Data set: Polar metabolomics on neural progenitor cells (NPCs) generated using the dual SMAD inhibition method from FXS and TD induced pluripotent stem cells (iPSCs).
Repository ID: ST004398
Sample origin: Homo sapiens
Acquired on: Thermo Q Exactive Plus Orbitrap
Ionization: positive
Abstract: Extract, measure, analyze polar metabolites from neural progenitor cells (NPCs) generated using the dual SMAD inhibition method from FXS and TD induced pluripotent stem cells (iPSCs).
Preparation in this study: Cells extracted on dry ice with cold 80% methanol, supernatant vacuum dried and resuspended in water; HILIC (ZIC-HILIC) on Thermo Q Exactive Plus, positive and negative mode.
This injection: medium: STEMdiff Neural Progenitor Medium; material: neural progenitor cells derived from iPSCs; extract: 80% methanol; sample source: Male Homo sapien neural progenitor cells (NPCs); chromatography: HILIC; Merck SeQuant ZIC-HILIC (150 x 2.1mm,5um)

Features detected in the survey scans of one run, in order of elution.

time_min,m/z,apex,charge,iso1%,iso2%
3.79,338.341,7.4e4,-,-,-
3.79,137.107,6.5e4,-,-,-
3.79,377.145,6.3e4,-,-,-
3.79,188.107,5.6e4,-,-,-
3.79,664.457,5.4e4,-,-,-
3.79,165.102,4.7e4,-,-,-
3.79,164.115,4.3e4,-,-,-
3.79,148.090,4.3e4,-,-,-
3.79,262.144,3.9e4,-,-,-
3.82,124.087,5.8e5,-,-,-
3.82,85.077,3.4e5,-,-,-
3.82,214.253,1.6e5,-,-,-
3.82,197.165,1.4e5,-,-,-
3.82,229.154,1.3e5,-,-,-
3.82,238.180,9.6e4,-,-,-
3.82,162.103,6.9e4,-,-,-
3.82,322.910,6.1e4,-,-,-
3.82,178.097,6.0e4,-,-,-
3.82,448.290,5.9e4,-,-,-
3.82,227.126,5.9e4,-,-,-
3.82,209.102,5.6e4,-,-,-
3.82,377.229,5.1e4,-,-,-
3.82,78.956,4.3e4,-,-,-
3.84,192.138,2.7e5,-,-,-
3.84,71.074,1.0e5,-,-,-
3.84,114.128,9.2e4,-,-,-
3.84,198.112,6.0e4,-,-,-
3.84,107.071,5.8e4,-,-,-
3.84,277.180,5.4e4,-,-,-
3.87,155.081,8.2e4,-,-,-
3.87,234.917,4.2e4,-,-,-
3.89,232.145,1.6e5,-,-,-
3.89,225.196,6.4e4,-,-,-
3.89,177.113,5.9e4,-,-,-
3.89,151.061,4.9e4,-,-,-
3.89,186.008,4.4e4,-,-,-
3.91,192.123,7.8e4,-,-,-
3.91,269.211,7.1e4,-,-,-
3.91,115.050,5.1e4,-,-,-
3.94,167.082,5.9e4,-,-,-
